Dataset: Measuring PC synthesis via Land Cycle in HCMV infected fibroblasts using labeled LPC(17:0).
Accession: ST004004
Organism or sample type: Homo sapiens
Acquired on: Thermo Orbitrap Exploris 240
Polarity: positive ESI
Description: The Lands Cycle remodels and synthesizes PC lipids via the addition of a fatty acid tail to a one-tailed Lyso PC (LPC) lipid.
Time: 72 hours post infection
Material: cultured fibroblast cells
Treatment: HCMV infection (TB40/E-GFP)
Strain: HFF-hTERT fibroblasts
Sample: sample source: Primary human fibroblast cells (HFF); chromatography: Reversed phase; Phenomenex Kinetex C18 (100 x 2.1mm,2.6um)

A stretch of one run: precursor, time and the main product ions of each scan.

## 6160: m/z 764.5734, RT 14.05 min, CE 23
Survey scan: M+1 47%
peak, Product m/z, Rel. Int. %
1, 83.0524, 3
2, 85.1014, 4
3, 102.1277, 100
4, 102.9757, 3
5, 144.9049, 3
6, 216.9971, 3
7, 310.2838, 4
8, 395.7665, 3
9, 551.3303, 6
10, 564.1516, 3
11, 607.3901, 18
12, 663.4531, 20

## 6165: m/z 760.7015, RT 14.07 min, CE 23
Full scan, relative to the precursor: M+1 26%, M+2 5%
peak, Product m/z, Rel. Int. %
1, 184.0733, 12
2, 228.9590, 1
3, 281.0515, 2
4, 282.0503, 1
5, 283.0474, 1
6, 299.0614, 3
7, 300.0625, 1
8, 355.0700, 1
9, 357.0667, 1
10, 361.0279, 1
11, 369.3500, 1
12, 391.3547, 12
13, 392.3577, 12
14, 429.0875, 1
15, 431.0877, 2
16, 432.0878, 1
17, 505.1053, 2
18, 760.7011, 100

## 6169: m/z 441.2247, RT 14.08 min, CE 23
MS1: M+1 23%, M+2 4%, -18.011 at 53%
peak, Product m/z, Rel. Int. %
1, 228.9619, 1
2, 441.2244, 100

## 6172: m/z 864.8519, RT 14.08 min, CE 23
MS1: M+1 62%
peak, Product m/z, Rel. Int. %
1, 102.1277, 100
2, 137.8635, 4
3, 164.9762, 4
4, 184.9559, 5
5, 202.0889, 8
6, 264.8568, 4
7, 318.8737, 5
8, 397.6985, 4
9, 451.0128, 5
10, 591.5337, 8

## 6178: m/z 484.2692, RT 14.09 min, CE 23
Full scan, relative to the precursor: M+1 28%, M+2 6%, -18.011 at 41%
peak, Product m/z, Rel. Int. %
1, 54.9739, 3
2, 89.0597, 8
3, 107.9669, 8
4, 177.1122, 4
5, 280.3042, 4
6, 343.3644, 4
7, 399.1782, 24
8, 467.3585, 7
9, 484.2742, 100

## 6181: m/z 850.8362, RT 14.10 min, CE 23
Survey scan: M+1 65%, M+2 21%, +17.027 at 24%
peak, Product m/z, Rel. Int. %
1, 202.0890, 10
2, 227.9333, 5
3, 228.9679, 17
4, 345.3999, 5
5, 400.3546, 4
6, 549.4893, 9
7, 551.5017, 47
8, 552.5052, 5
9, 577.5179, 100
10, 578.5251, 6
11, 579.5350, 5
12, 790.2410, 6

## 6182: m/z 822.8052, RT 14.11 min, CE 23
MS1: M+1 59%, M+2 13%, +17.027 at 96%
peak, Product m/z, Rel. Int. %
1, 120.0553, 21
2, 145.9621, 22
3, 204.7870, 22
4, 215.2269, 20
5, 228.9595, 22
6, 228.9708, 34
7, 237.0569, 22
8, 249.8027, 20
9, 337.1874, 21
10, 356.1392, 19
11, 523.4734, 56
12, 549.4863, 100
13, 551.6057, 22
14, 799.8099, 24

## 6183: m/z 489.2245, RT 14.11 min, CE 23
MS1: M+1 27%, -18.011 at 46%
peak, Product m/z, Rel. Int. %
1, 76.0773, 1
2, 84.8999, 1
3, 102.0865, 1
4, 105.9396, 1
5, 133.9805, 1
6, 175.8821, 1
7, 180.0638, 1
8, 202.0658, 1
9, 202.0891, 1
10, 228.9629, 1
11, 377.1871, 1
12, 400.9835, 1
13, 433.2506, 2
14, 460.2214, 1
15, 489.2249, 100

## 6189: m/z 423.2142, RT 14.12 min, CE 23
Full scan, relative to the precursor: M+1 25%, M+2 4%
peak, Product m/z, Rel. Int. %
1, 61.0631, 1
2, 81.0290, 1
3, 133.0857, 1
4, 228.9622, 4
5, 258.8716, 1
6, 303.1033, 1
7, 423.2137, 100

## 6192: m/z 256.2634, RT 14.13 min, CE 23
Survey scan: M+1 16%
peak, Product m/z, Rel. Int. %
1, 256.2632, 100

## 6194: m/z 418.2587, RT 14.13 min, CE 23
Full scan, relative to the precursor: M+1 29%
peak, Product m/z, Rel. Int. %
1, 68.9532, 22
2, 96.0333, 23
3, 114.9412, 20
4, 153.0644, 22
5, 168.9282, 26
6, 228.9659, 100
7, 252.2080, 24
8, 284.8808, 21
9, 357.1503, 26
10, 410.8578, 20

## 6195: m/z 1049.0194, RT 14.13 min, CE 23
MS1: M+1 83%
peak, Product m/z, Rel. Int. %
1, 202.0659, 78
2, 225.8163, 46
3, 228.9698, 100
4, 315.2033, 48
5, 316.6629, 47
6, 447.0594, 45
7, 497.1382, 50
8, 538.3646, 45
9, 553.7988, 45
10, 817.4867, 55
11, 818.7759, 57

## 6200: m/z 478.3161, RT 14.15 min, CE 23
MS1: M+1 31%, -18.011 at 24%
peak, Product m/z, Rel. Int. %
1, 58.9232, 44
2, 68.0526, 42
3, 98.9777, 51
4, 107.1479, 47
5, 150.9092, 44
6, 202.0659, 67
7, 228.9705, 100
8, 251.1256, 39
9, 284.7010, 46

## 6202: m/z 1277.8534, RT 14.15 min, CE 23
peak, Product m/z, Rel. Int. %
1, 221.0845, 49
2, 222.0844, 9
3, 223.0638, 17
4, 225.0427, 20
5, 239.0950, 38
6, 281.0517, 25
7, 295.1030, 22
8, 299.0615, 35
9, 341.0186, 10
10, 355.0699, 100
11, 356.0703, 34
12, 357.0683, 15
13, 359.0280, 19
14, 369.1212, 9
15, 371.1011, 20
16, 429.0887, 63
17, 430.0889, 23
18, 503.1086, 19

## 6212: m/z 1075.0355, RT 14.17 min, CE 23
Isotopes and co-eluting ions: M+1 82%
peak, Product m/z, Rel. Int. %
1, 228.9629, 100
2, 301.9850, 72
3, 318.2858, 63
4, 353.0032, 65
5, 364.3938, 61
6, 431.6761, 67
7, 668.2681, 64
8, 700.4257, 58
9, 824.0856, 61

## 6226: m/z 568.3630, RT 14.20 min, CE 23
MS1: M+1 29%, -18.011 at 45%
peak, Product m/z, Rel. Int. %
1, 91.8635, 25
2, 117.1322, 25
3, 151.0801, 25
4, 161.0249, 25
5, 228.9686, 42
6, 304.0657, 26
7, 337.2887, 31
8, 483.2713, 100

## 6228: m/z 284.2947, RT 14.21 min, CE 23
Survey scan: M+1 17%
peak, Product m/z, Rel. Int. %
1, 284.2945, 100

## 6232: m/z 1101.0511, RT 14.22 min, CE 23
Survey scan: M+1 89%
peak, Product m/z, Rel. Int. %
1, 228.9671, 100
2, 273.9205, 83
3, 392.3950, 75
4, 606.5614, 75
5, 761.4305, 81

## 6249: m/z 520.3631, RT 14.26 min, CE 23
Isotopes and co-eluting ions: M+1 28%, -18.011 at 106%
peak, Product m/z, Rel. Int. %
1, 119.8493, 18
2, 202.0776, 100
3, 203.0812, 29
4, 228.9630, 25
5, 325.7529, 19
6, 451.4055, 20
7, 451.4513, 17

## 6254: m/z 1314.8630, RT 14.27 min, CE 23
peak, Product m/z, Rel. Int. %
1, 202.0779, 14
2, 221.0846, 38
3, 225.0429, 18
4, 239.0948, 22
5, 281.0511, 27
6, 295.1025, 22
7, 299.0616, 41
8, 341.0187, 11
9, 355.0700, 100
10, 356.0704, 24
11, 357.0689, 14
12, 359.0288, 14
13, 369.1231, 11
14, 371.1020, 19
15, 429.0886, 38
16, 430.0896, 22
17, 431.0881, 9
18, 503.1072, 10

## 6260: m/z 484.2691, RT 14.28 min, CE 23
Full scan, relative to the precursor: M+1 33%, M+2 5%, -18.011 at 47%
peak, Product m/z, Rel. Int. %
1, 57.9496, 3
2, 107.9670, 10
3, 133.0862, 7
4, 198.8198, 3
5, 202.0777, 20
6, 228.9570, 4
7, 228.9690, 5
8, 352.4097, 4
9, 393.4063, 4
10, 399.1776, 21
11, 421.0481, 3
12, 423.1047, 6
13, 467.2268, 4
14, 467.3601, 7
15, 484.2750, 100

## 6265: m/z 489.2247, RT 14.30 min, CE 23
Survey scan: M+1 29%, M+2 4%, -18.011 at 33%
peak, Product m/z, Rel. Int. %
1, 77.0013, 1
2, 94.9963, 1
3, 228.9639, 1
4, 318.9832, 1
5, 369.0403, 1
6, 377.1880, 2
7, 433.2505, 1
8, 435.3011, 1
9, 466.4037, 1
10, 489.2249, 100

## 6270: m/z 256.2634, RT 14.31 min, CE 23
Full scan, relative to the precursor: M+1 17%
peak, Product m/z, Rel. Int. %
1, 256.2632, 100

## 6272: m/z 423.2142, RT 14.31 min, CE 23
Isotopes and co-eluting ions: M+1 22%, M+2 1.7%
peak, Product m/z, Rel. Int. %
1, 89.0597, 1
2, 108.9263, 1
3, 168.9049, 1
4, 228.9688, 1
5, 379.7191, 1
6, 423.2139, 100

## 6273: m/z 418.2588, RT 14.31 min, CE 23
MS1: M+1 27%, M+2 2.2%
peak, Product m/z, Rel. Int. %
1, 195.9421, 28
2, 228.9674, 100
3, 348.4065, 25
4, 408.9011, 26

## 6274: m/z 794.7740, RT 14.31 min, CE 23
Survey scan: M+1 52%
peak, Product m/z, Rel. Int. %
1, 94.1327, 36
2, 205.0546, 39
3, 209.1172, 100
4, 228.9615, 40
5, 426.2523, 38
6, 467.4639, 45

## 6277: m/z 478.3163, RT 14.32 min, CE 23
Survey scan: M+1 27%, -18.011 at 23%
peak, Product m/z, Rel. Int. %
1, 74.0378, 49
2, 125.0652, 47
3, 158.9247, 48
4, 207.9919, 62
5, 228.9583, 82
6, 228.9719, 100
7, 421.1631, 47

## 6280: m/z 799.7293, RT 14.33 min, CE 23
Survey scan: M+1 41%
peak, Product m/z, Rel. Int. %
1, 108.0331, 2
2, 112.8701, 2
3, 149.9558, 2
4, 151.9907, 2
5, 156.8461, 2
6, 164.1763, 2
7, 202.0656, 5
8, 228.9642, 2
9, 317.0891, 2
10, 431.3855, 20
11, 799.7292, 100

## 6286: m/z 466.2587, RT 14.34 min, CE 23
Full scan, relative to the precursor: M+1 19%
peak, Product m/z, Rel. Int. %
1, 68.9593, 100
2, 74.1064, 94
3, 111.9275, 88
4, 134.9098, 95
5, 364.9074, 88

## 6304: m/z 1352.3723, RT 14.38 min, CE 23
peak, Product m/z, Rel. Int. %
1, 221.0843, 54
2, 225.0431, 27
3, 239.0946, 21
4, 281.0514, 25
5, 295.1027, 20
6, 299.0613, 39
7, 300.0627, 10
8, 355.0699, 100
9, 356.0697, 38
10, 357.0667, 14
11, 359.0273, 18
12, 369.1221, 11
13, 371.0998, 15
14, 429.0885, 56
15, 430.0898, 23
16, 431.0875, 16
17, 445.1196, 9
18, 503.1052, 13

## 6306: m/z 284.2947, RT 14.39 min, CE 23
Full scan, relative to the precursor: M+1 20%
peak, Product m/z, Rel. Int. %
1, 284.2944, 100

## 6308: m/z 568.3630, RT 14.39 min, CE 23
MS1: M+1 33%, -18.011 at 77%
peak, Product m/z, Rel. Int. %
1, 80.8955, 21
2, 228.9688, 62
3, 267.7085, 21
4, 281.0544, 20
5, 330.8028, 26
6, 349.7196, 21
7, 483.2713, 100

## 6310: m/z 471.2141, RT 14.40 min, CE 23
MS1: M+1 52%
peak, Product m/z, Rel. Int. %
1, 109.9137, 2
2, 123.0601, 2
3, 193.1281, 2
4, 237.1335, 4
5, 352.3340, 2
6, 390.0959, 2
7, 405.3195, 4
8, 434.1256, 2
9, 471.2141, 100

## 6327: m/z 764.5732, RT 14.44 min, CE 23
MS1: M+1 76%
peak, Product m/z, Rel. Int. %
1, 85.1015, 4
2, 102.1276, 100
3, 228.9609, 5
4, 244.8803, 3
5, 551.8358, 3
6, 607.3912, 16
7, 629.1264, 4
8, 663.4518, 21

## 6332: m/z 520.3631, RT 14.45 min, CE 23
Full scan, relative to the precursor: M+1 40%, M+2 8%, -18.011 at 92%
peak, Product m/z, Rel. Int. %
1, 76.9403, 49
2, 93.9816, 48
3, 111.9537, 58
4, 185.2006, 55
5, 228.9664, 100

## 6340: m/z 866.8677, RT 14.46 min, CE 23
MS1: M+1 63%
peak, Product m/z, Rel. Int. %
1, 99.8530, 10
2, 102.1277, 100
3, 107.0123, 9
4, 174.8050, 9
5, 202.0891, 18
6, 322.0388, 11
7, 327.0367, 9
8, 501.9973, 11
9, 640.8386, 10

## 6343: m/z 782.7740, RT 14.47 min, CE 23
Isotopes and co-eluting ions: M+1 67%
peak, Product m/z, Rel. Int. %
1, 102.1278, 100
2, 141.0058, 21
3, 155.0090, 18
4, 176.9422, 23
5, 184.0732, 33
6, 228.9580, 30
7, 228.9700, 28
8, 243.7814, 20
9, 339.2718, 22

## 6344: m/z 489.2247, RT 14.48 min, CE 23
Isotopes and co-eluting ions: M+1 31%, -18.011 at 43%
peak, Product m/z, Rel. Int. %
1, 67.9946, 1
2, 99.9317, 1
3, 105.1229, 1
4, 125.0574, 1
5, 196.8688, 1
6, 228.9590, 1
7, 228.9709, 1
8, 252.0887, 1
9, 283.0275, 1
10, 329.3534, 1
11, 377.1884, 2
12, 418.9952, 1
13, 433.2513, 2
14, 445.6912, 1
15, 489.2250, 100

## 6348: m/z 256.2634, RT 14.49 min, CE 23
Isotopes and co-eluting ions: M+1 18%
peak, Product m/z, Rel. Int. %
1, 256.2631, 100

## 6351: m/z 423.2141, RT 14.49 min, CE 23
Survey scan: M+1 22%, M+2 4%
peak, Product m/z, Rel. Int. %
1, 57.0699, 1
2, 89.0596, 1
3, 202.0658, 1
4, 228.9643, 1
5, 313.0153, 1
6, 339.9214, 1
7, 423.2138, 100

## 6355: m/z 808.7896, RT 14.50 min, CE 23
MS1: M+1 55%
peak, Product m/z, Rel. Int. %
1, 228.9590, 83
2, 228.9736, 100
3, 313.8866, 49
4, 454.3488, 44
5, 476.8931, 45

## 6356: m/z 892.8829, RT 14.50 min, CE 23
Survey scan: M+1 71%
peak, Product m/z, Rel. Int. %
1, 102.1277, 100
2, 202.0891, 15
3, 228.9573, 7
4, 228.9695, 19
5, 233.0799, 8
6, 300.1971, 7
7, 332.3348, 8
8, 353.3542, 7
9, 397.0486, 7
10, 399.4788, 8
11, 591.5317, 11
12, 597.4898, 14
13, 683.1906, 9
14, 718.8395, 7

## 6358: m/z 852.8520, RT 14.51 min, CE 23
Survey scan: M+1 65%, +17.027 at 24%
peak, Product m/z, Rel. Int. %
1, 102.1278, 26
2, 199.0322, 15
3, 202.0671, 16
4, 202.0776, 92
5, 348.9536, 17
6, 408.3895, 15
7, 408.7852, 14
8, 421.2249, 15
9, 434.1537, 16
10, 490.6689, 17
11, 490.7156, 15
12, 508.4945, 15
13, 539.2801, 15
14, 551.5040, 64
15, 552.5055, 16
16, 579.5319, 100
17, 645.5667, 17
18, 734.2740, 17

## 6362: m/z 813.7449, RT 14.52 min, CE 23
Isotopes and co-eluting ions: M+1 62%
peak, Product m/z, Rel. Int. %
1, 184.0732, 2
2, 228.9670, 1
3, 369.3509, 1
4, 445.4005, 18
5, 446.4021, 1
6, 813.7431, 100

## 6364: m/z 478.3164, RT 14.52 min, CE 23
peak, Product m/z, Rel. Int. %
1, 105.9131, 89
2, 310.9761, 100
3, 339.2158, 98
4, 365.1725, 85

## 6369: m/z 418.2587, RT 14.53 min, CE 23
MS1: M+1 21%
peak, Product m/z, Rel. Int. %
1, 61.0536, 45
2, 84.9777, 40
3, 177.0218, 52
4, 185.8122, 47
5, 212.8904, 44
6, 215.2289, 40
7, 228.9610, 100
8, 255.0023, 45
9, 293.2224, 43

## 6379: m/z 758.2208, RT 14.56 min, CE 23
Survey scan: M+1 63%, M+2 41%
peak, Product m/z, Rel. Int. %
1, 98.0707, 5
2, 98.9043, 6
3, 112.9074, 5
4, 149.0450, 16
5, 184.0734, 15
6, 221.0843, 19
7, 225.0434, 9
8, 239.0951, 20
9, 242.0261, 5
10, 281.0513, 48
11, 299.0615, 100
12, 341.0182, 13
13, 355.0695, 43
14, 359.0285, 34
15, 369.1202, 6
16, 415.0364, 47
17, 429.0884, 65
18, 503.1066, 49

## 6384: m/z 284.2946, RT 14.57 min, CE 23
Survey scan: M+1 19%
peak, Product m/z, Rel. Int. %
1, 284.2944, 100

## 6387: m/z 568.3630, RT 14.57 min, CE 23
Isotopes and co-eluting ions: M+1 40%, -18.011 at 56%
peak, Product m/z, Rel. Int. %
1, 202.0658, 31
2, 228.9585, 27
3, 228.9708, 35
4, 397.4900, 17
5, 422.1014, 21
6, 437.1252, 19
7, 483.2733, 100

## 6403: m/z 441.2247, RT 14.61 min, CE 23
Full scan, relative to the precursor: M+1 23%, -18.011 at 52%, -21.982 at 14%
peak, Product m/z, Rel. Int. %
1, 228.9706, 2
2, 441.2242, 100

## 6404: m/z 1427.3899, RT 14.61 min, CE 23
peak, Product m/z, Rel. Int. %
1, 221.0840, 55
2, 222.0869, 11
3, 223.0822, 13
4, 225.0434, 17
5, 239.0950, 26
6, 281.0510, 28
7, 295.1031, 28
8, 299.0614, 41
9, 301.0591, 11
10, 355.0696, 100
11, 356.0703, 48
12, 357.0677, 29
13, 359.0285, 17
14, 371.1008, 12
15, 429.0882, 53
16, 430.0892, 25
17, 431.0870, 13
18, 504.1073, 11

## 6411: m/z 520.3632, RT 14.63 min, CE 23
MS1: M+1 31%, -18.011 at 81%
peak, Product m/z, Rel. Int. %
1, 72.0873, 43
2, 84.0960, 53
3, 105.0065, 39
4, 109.9249, 39
5, 122.9842, 43
6, 228.9734, 100
7, 408.8356, 45

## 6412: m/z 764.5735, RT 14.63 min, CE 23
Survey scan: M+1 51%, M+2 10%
peak, Product m/z, Rel. Int. %
1, 82.0703, 3
2, 85.1014, 5
3, 102.1277, 100
4, 202.0891, 5
5, 251.1997, 3
6, 467.3723, 4
7, 551.3297, 5
8, 607.3928, 13
9, 663.4528, 33

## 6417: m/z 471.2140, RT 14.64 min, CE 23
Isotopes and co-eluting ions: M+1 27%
peak, Product m/z, Rel. Int. %
1, 53.0616, 2
2, 62.9362, 1
3, 209.9237, 2
4, 219.1234, 2
5, 228.9655, 7
6, 237.1334, 3
7, 322.9702, 2
8, 403.3033, 2
9, 405.3213, 4
10, 417.9007, 2
11, 471.2140, 100

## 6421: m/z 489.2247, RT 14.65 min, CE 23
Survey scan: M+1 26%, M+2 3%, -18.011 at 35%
peak, Product m/z, Rel. Int. %
1, 201.9123, 1
2, 228.9605, 1
3, 364.0156, 1
4, 377.1880, 2
5, 433.2508, 2
6, 466.8882, 1
7, 477.5400, 1
8, 489.2251, 100

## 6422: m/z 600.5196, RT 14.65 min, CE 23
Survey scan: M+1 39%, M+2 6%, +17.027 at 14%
peak, Product m/z, Rel. Int. %
1, 98.1136, 35
2, 112.8890, 34
3, 134.1166, 33
4, 228.9568, 60
5, 228.9717, 100
6, 280.1037, 36
7, 309.6640, 35
8, 374.1052, 39

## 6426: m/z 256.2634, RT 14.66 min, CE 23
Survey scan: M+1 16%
peak, Product m/z, Rel. Int. %
1, 256.2632, 100

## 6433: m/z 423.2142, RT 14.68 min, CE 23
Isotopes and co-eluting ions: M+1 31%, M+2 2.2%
peak, Product m/z, Rel. Int. %
1, 89.0594, 1
2, 94.0873, 1
3, 128.9734, 1
4, 177.1120, 1
5, 202.0657, 1
6, 224.8575, 1
7, 228.9707, 1
8, 264.1132, 1
9, 423.2139, 100

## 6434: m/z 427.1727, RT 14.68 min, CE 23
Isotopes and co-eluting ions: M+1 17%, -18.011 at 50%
peak, Product m/z, Rel. Int. %
1, 57.0698, 2
2, 81.0699, 2
3, 127.1115, 3
4, 156.1461, 2
5, 187.8567, 2
6, 200.2020, 1
7, 223.7963, 2
8, 228.9657, 3
9, 298.6970, 1
10, 358.2710, 2
11, 427.1724, 100

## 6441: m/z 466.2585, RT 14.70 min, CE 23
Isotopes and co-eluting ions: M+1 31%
peak, Product m/z, Rel. Int. %
1, 65.9319, 30
2, 70.8817, 27
3, 117.0059, 33
4, 183.9333, 29
5, 184.1402, 29
6, 228.9592, 100
7, 327.8796, 28
8, 381.1677, 68
9, 458.3292, 30
